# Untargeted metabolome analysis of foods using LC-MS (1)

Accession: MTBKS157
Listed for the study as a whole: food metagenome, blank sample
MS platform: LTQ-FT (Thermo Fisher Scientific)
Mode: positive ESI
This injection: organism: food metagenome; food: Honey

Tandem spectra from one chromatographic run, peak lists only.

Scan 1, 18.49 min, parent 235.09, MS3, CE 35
111.0275,202 | 149.1491,90 | 151.0976,292 | 163.0587,326 | 174.8021,191 | 190.8376,252 | 193.0330,360 | 206.7788,767 | 216.9357,999

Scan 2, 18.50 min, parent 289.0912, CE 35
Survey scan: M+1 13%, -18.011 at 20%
126.9523,367 | 144.9397,144 | 162.9499,74 | 198.9985,162 | 206.8027,58 | 211.0424,122 | 222.9564,119 | 225.0959,58 | 229.0617,108 | 240.9108,52 | 243.0115,111 | 253.0628,338 | 261.1392,50 | 271.0620,999

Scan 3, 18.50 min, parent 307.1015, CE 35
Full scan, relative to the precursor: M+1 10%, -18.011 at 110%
126.9263,53 | 144.8637,148 | 162.8181,113 | 198.9847,88 | 202.9951,45 | 217.0755,46 | 228.9968,109 | 240.9567,108 | 242.9383,73 | 253.0553,100 | 258.9048,42 | 260.9711,70 | 271.0125,327 | 289.0482,999

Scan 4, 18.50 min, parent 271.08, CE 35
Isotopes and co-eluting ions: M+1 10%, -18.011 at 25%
108.9638,102 | 126.9703,241 | 165.0264,99 | 181.0581,118 | 189.0332,90 | 193.1398,201 | 205.0519,136 | 207.0771,169 | 211.0064,140 | 225.0076,185 | 234.9928,329 | 241.0747,238 | 243.0799,144 | 253.0223,999

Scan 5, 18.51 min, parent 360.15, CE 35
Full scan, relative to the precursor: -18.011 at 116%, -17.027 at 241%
144.8316,16 | 162.9609,38 | 179.8850,45 | 197.8777,38 | 258.8526,27 | 270.1197,15 | 289.0251,74 | 307.0560,17 | 325.0599,999 | 330.2502,14 | 332.2590,36 | 342.1131,222 | 342.8667,81 | 351.0339,14

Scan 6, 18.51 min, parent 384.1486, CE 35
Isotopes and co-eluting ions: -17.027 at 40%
205.2566,62 | 222.0091,149 | 262.1258,32 | 270.1590,40 | 271.2704,50 | 289.0491,133 | 325.1089,999 | 330.9990,75 | 337.9498,30 | 343.2852,27 | 348.1486,47 | 365.3759,35 | 366.2013,239 | 367.0775,216

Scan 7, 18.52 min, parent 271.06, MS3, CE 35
99.1326,211 | 123.0652,224 | 126.9239,727 | 144.9418,158 | 164.9766,214 | 179.0599,241 | 181.1474,370 | 190.1375,208 | 195.0280,192 | 211.0084,310 | 223.0143,293 | 225.0846,703 | 235.0223,368 | 253.0597,999

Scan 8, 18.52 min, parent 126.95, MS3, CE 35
70.9512,52 | 80.9376,87 | 98.9724,999 | 108.8751,215

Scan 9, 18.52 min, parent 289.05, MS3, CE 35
127.0361,170 | 149.0483,70 | 152.9148,95 | 165.1015,87 | 171.0921,127 | 181.0109,111 | 201.1526,94 | 210.8132,71 | 229.2220,87 | 241.0696,185 | 243.1266,133 | 253.1419,696 | 261.3465,260 | 271.0323,999

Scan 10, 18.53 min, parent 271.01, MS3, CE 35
137.0216,288 | 143.0871,179 | 181.0529,432 | 189.1878,164 | 192.9327,373 | 211.1730,425 | 213.2150,277 | 225.0762,999 | 227.1597,278 | 229.3656,224 | 235.0315,262 | 241.0818,533 | 243.0748,208 | 252.9684,462

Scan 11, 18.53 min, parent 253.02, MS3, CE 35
109.8784,105 | 110.9066,149 | 151.1102,166 | 163.0225,280 | 178.9304,199 | 181.1422,95 | 188.9966,142 | 191.1131,131 | 193.2191,296 | 205.0185,167 | 207.1923,104 | 223.1524,450 | 224.9649,421 | 235.0887,999

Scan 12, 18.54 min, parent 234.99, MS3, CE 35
125.0070,105 | 163.1900,493 | 175.1805,547 | 191.0089,53 | 193.0853,97 | 204.9920,195 | 207.1485,167 | 217.1423,999

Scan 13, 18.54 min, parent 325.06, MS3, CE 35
108.7444,70 | 126.8091,56 | 144.8849,478 | 162.8856,941 | 204.7586,136 | 223.1575,49 | 239.3475,60 | 253.1848,138 | 258.7000,226 | 270.9448,579 | 287.7148,49 | 288.8436,999 | 291.1368,23 | 306.9174,43

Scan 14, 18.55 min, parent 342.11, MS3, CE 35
144.9343,355 | 155.4863,167 | 189.9562,190 | 198.1616,174 | 245.9416,128 | 265.2515,122 | 268.1648,100 | 271.2318,118 | 288.6865,852 | 299.5319,146 | 306.5552,141 | 315.0838,146 | 324.1495,999 | 325.0801,274

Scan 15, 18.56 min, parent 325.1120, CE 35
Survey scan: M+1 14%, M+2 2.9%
126.9463,34 | 144.9717,61 | 162.8622,102 | 199.0654,11 | 216.9752,25 | 223.1146,13 | 229.0768,11 | 240.9023,18 | 247.0879,23 | 253.0297,69 | 258.7687,156 | 271.0697,225 | 288.8435,999 | 306.9609,132

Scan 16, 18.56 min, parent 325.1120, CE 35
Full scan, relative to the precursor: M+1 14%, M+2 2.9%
127.9632,18 | 144.9407,37 | 145.9058,27 | 162.8337,48 | 163.8393,37 | 223.9536,34 | 236.1208,29 | 253.9981,63 | 258.9964,32 | 259.9358,103 | 269.1813,32 | 272.0781,175 | 289.8080,999 | 307.8907,117

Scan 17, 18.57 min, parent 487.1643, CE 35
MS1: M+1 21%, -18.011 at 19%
144.8879,18 | 162.8553,25 | 247.2301,21 | 270.9219,51 | 288.9326,269 | 307.0740,51 | 324.9977,999 | 397.1584,18 | 408.3930,18 | 414.7721,12 | 426.8916,19 | 443.3809,12 | 451.2339,54 | 468.9356,42

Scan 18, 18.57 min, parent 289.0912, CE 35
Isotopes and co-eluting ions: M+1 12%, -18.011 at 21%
126.9929,496 | 144.8990,143 | 162.8512,91 | 164.9665,46 | 169.0390,55 | 199.0252,100 | 210.9243,124 | 222.9911,114 | 225.0908,48 | 241.0419,69 | 243.0967,115 | 253.1772,408 | 260.9562,46 | 271.0819,999

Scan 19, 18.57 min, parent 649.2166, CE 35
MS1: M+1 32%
288.7462,112 | 289.8802,59 | 324.8059,142 | 326.0730,524 | 344.2946,370 | 362.0023,64 | 451.1068,47 | 468.3904,131 | 470.3395,55 | 602.5053,62 | 613.0195,63 | 614.4805,159 | 632.0566,999 | 639.1121,57

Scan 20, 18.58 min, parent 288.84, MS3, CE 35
127.0511,117 | 144.7060,79 | 154.9637,52 | 173.0051,61 | 181.1419,117 | 199.0262,144 | 202.7943,60 | 206.8815,56 | 210.9722,177 | 223.2234,59 | 241.3000,52 | 243.0851,182 | 253.0087,677 | 271.0822,999

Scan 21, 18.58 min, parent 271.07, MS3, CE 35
127.0087,193 | 144.9766,70 | 151.0609,140 | 179.1488,163 | 181.1102,83 | 193.0547,124 | 205.0178,66 | 217.0870,63 | 222.8337,115 | 225.1905,65 | 235.0369,349 | 241.1746,850 | 243.1355,69 | 253.0288,999

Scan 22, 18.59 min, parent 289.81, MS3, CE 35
116.1358,301 | 127.0280,484 | 172.0825,152 | 224.0851,262 | 242.0904,246 | 254.2162,999 | 271.8578,407

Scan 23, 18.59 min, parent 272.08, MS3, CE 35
79.1022,250 | 97.9753,387 | 157.8681,210 | 164.2932,163 | 178.3183,533 | 194.2229,183 | 206.0981,565 | 212.2150,172 | 242.3391,999 | 254.1321,924

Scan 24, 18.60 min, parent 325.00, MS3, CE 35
144.7493,70 | 162.2997,245 | 163.1001,249 | 246.9383,190 | 253.1130,31 | 259.1896,86 | 271.0105,84 | 278.6950,92 | 288.8242,999 | 305.4432,192

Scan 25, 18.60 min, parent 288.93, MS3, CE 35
260.1973,557 | 260.9973,999 | 271.2468,186

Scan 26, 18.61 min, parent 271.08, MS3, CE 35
94.9525,117 | 96.8250,171 | 109.0100,246 | 126.9931,124 | 161.1401,191 | 180.9581,110 | 192.9933,250 | 206.8915,215 | 211.0097,131 | 223.1958,270 | 225.0157,167 | 235.1095,276 | 241.0762,187 | 253.0974,999

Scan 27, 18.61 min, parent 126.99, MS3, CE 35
69.1034,67 | 81.0326,161 | 98.8675,999 | 109.0148,775

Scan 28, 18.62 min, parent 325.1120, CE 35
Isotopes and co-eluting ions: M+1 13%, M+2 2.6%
126.9952,34 | 144.9047,74 | 162.8095,140 | 216.9460,29 | 223.0119,28 | 229.1345,21 | 247.0334,33 | 253.0428,88 | 258.2829,60 | 258.9254,128 | 270.9985,258 | 288.2574,161 | 288.9774,999 | 307.0189,139

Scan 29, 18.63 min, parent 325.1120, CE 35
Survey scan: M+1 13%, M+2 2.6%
128.0385,28 | 145.8167,42 | 162.8458,75 | 163.9126,98 | 230.1255,26 | 248.0507,29 | 254.0480,67 | 259.1473,67 | 259.9409,126 | 269.2547,59 | 272.0948,232 | 289.3258,278 | 290.0148,999 | 308.0758,183

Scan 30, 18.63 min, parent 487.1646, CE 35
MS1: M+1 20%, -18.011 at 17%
162.8977,60 | 252.8734,45 | 258.7940,41 | 270.8110,44 | 288.1261,91 | 288.9145,243 | 307.1768,39 | 324.3619,90 | 325.0334,999 | 397.1036,46 | 415.1978,31 | 450.8769,79 | 468.3569,184 | 469.2904,107

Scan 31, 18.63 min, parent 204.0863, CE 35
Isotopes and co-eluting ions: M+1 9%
84.0271,39 | 95.9256,132 | 96.9529,21 | 113.9780,528 | 125.9509,289 | 126.8917,48 | 138.0120,191 | 143.9445,92 | 145.0073,49 | 150.0268,89 | 155.9510,224 | 168.0055,999 | 186.0141,466 | 187.0025,23

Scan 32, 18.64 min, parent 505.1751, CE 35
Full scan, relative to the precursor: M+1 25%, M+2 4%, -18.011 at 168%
324.2200,164 | 325.0934,142 | 342.2343,349 | 343.2754,103 | 360.3839,118 | 370.4441,121 | 414.4144,118 | 443.7708,155 | 450.5121,174 | 454.9851,129 | 486.2902,999 | 487.2276,895 | 488.2719,137 | 496.1994,103

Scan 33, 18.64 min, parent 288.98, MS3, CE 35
127.0039,137 | 144.9148,113 | 164.9622,75 | 189.0375,88 | 199.0327,128 | 202.9000,103 | 210.9890,114 | 223.0608,190 | 229.1591,96 | 234.8264,64 | 243.0118,110 | 253.0399,844 | 261.1466,100 | 271.1497,999

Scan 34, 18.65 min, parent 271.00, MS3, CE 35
96.9546,72 | 98.8808,196 | 115.0339,72 | 127.0821,144 | 145.0501,135 | 163.0944,104 | 175.0226,90 | 181.0654,233 | 193.0552,339 | 217.2007,82 | 224.9744,68 | 235.0884,434 | 241.1908,708 | 253.0363,999

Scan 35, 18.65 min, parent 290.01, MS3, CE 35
127.0557,81 | 129.0110,163 | 144.9792,89 | 146.0464,121 | 162.7085,264 | 166.0661,197 | 182.0703,195 | 212.0944,499 | 253.0188,234 | 254.2256,999 | 272.1083,417

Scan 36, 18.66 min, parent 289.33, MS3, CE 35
182.2051,437 | 219.6077,999

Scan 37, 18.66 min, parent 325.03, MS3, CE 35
181.1669,522 | 195.0859,254 | 199.1613,292 | 233.9090,165 | 289.0399,999

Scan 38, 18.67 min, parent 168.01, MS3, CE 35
97.9701,26 | 108.0702,52 | 109.9272,999 | 121.9421,59 | 124.0361,18 | 125.9464,704 | 127.0207,78 | 137.9247,92 | 139.9243,53 | 149.9734,528

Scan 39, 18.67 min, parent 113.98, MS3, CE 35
95.3478,23 | 95.9671,999

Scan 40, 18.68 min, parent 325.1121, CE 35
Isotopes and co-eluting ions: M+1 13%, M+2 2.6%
126.9670,33 | 144.9360,80 | 162.9002,135 | 216.8546,36 | 223.0364,23 | 228.9839,14 | 240.8372,26 | 247.0240,38 | 253.0503,75 | 268.1620,15 | 270.9791,291 | 288.2899,198 | 288.8993,999 | 306.9309,159

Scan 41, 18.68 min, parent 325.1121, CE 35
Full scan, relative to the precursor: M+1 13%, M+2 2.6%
145.9982,36 | 162.8421,93 | 163.9760,47 | 182.0959,71 | 193.9855,38 | 253.9526,69 | 260.2003,43 | 269.2227,126 | 270.2546,40 | 271.9560,246 | 280.1117,87 | 289.8216,999 | 298.0614,42 | 308.0765,478

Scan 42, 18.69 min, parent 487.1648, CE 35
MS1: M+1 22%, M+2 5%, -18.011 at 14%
270.8830,145 | 276.2173,85 | 289.1149,237 | 306.0955,483 | 307.2560,95 | 325.1390,999 | 396.2569,302 | 397.3270,212 | 426.2308,137 | 427.3583,160 | 450.2834,74 | 468.2630,539 | 469.1692,467 | 474.8652,81

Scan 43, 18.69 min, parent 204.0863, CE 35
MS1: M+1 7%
83.9806,29 | 95.9945,138 | 96.9543,17 | 113.8856,471 | 126.0082,243 | 126.9659,19 | 138.0153,187 | 143.9318,83 | 145.0010,50 | 150.0293,61 | 155.9661,200 | 162.0045,19 | 167.9905,999 | 186.0065,426

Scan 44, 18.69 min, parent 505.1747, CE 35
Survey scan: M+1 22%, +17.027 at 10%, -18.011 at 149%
181.1040,30 | 275.9635,49 | 324.3591,75 | 325.1495,85 | 378.3441,37 | 418.7558,35 | 424.3459,35 | 440.4060,32 | 468.6642,137 | 469.3421,22 | 485.5814,48 | 486.2259,999 | 487.3798,969 | 495.8618,111

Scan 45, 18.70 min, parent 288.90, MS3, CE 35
126.9542,238 | 145.0745,83 | 199.0775,110 | 202.8614,61 | 206.8611,50 | 211.1917,190 | 222.7208,120 | 225.1451,61 | 228.8179,58 | 240.8967,59 | 243.1336,92 | 252.9318,827 | 261.0348,93 | 271.0257,999

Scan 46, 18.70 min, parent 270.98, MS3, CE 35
96.9681,86 | 108.8446,169 | 126.9291,117 | 144.9219,81 | 161.0090,180 | 181.0108,145 | 193.0292,294 | 207.0314,87 | 211.0523,122 | 216.9259,118 | 223.2810,77 | 235.0629,394 | 241.1492,839 | 253.0597,999

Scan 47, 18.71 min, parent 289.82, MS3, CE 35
138.8282,409 | 145.7975,176 | 153.2594,865 | 188.0819,337 | 192.1543,697 | 212.2257,281 | 229.8534,390 | 235.9626,237 | 244.2106,282 | 254.1485,959 | 271.6646,999 | 272.2835,328

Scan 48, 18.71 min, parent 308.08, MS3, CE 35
96.8305,71 | 143.2169,38 | 144.1588,47 | 146.9476,34 | 183.9780,54 | 201.9565,88 | 214.1227,212 | 232.1540,165 | 242.0609,39 | 248.1251,48 | 260.1148,999 | 262.1921,382 | 280.2350,73 | 290.1372,142

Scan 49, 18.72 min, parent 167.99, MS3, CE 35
84.0963,27 | 94.0956,14 | 96.3897,24 | 97.0403,24 | 98.1020,38 | 108.8797,13 | 109.9737,999 | 122.0493,37 | 123.9019,33 | 126.0033,572 | 127.0478,108 | 137.9906,155 | 140.2944,35 | 149.9382,523

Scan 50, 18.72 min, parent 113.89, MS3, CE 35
95.9480,999

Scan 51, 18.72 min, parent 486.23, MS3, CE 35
148.1047,56 | 208.0918,360 | 234.2858,73 | 249.9830,98 | 276.1758,409 | 288.1348,171 | 306.2215,91 | 324.1938,258 | 360.2339,58 | 371.4999,67 | 432.4874,68 | 450.1984,209 | 468.2271,999 | 469.3603,109

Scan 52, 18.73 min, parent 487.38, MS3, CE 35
152.2868,118 | 158.2225,182 | 277.1568,146 | 298.1109,235 | 302.9131,88 | 304.1999,133 | 325.1724,163 | 331.2591,139 | 367.4611,130 | 369.5666,194 | 420.9718,115 | 453.5696,292 | 459.1244,85 | 469.3351,999

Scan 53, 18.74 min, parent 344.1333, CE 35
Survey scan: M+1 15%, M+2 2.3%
308.1547,13 | 326.1354,999

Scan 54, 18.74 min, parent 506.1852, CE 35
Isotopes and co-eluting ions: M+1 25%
182.0452,25 | 326.1178,99 | 344.1644,11 | 470.0896,40 | 488.2600,999

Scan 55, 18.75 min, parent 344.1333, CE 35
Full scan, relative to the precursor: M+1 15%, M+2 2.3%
262.1608,18 | 308.1498,13 | 309.3027,10 | 326.2112,999 | 327.1847,759

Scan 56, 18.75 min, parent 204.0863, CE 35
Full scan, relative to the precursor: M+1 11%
83.9884,24 | 95.9831,138 | 96.9802,22 | 113.9022,569 | 125.9435,298 | 126.9532,34 | 137.9911,265 | 143.9646,110 | 144.9641,37 | 149.9696,68 | 156.0522,235 | 162.0781,33 | 167.9502,999 | 186.0158,434

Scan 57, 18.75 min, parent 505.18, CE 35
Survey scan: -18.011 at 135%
276.1276,41 | 305.6870,61 | 324.2303,55 | 324.9536,58 | 342.4109,47 | 343.3575,39 | 468.3769,31 | 469.3090,91 | 484.8979,111 | 486.2509,910 | 487.2728,999 | 488.2858,27 | 495.7894,88 | 496.7420,33

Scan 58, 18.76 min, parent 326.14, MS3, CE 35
135.9693,21 | 148.0883,20 | 165.0553,41 | 181.9983,197 | 194.1048,58 | 260.2051,18 | 280.2498,240 | 298.1537,178 | 308.1475,999

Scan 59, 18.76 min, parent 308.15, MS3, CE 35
96.1673,31 | 119.1718,66 | 156.1480,35 | 162.2097,33 | 164.9972,46 | 184.0428,70 | 208.0946,999 | 219.3078,59 | 223.8576,42 | 242.2024,113 | 243.9890,86 | 260.0725,203 | 262.1293,361 | 280.1492,144

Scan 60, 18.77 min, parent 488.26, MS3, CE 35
181.9863,43 | 260.2245,12 | 280.2019,18 | 308.2448,220 | 326.1401,999 | 422.2285,32 | 442.1461,12 | 452.2896,16 | 460.1178,10 | 470.2684,142
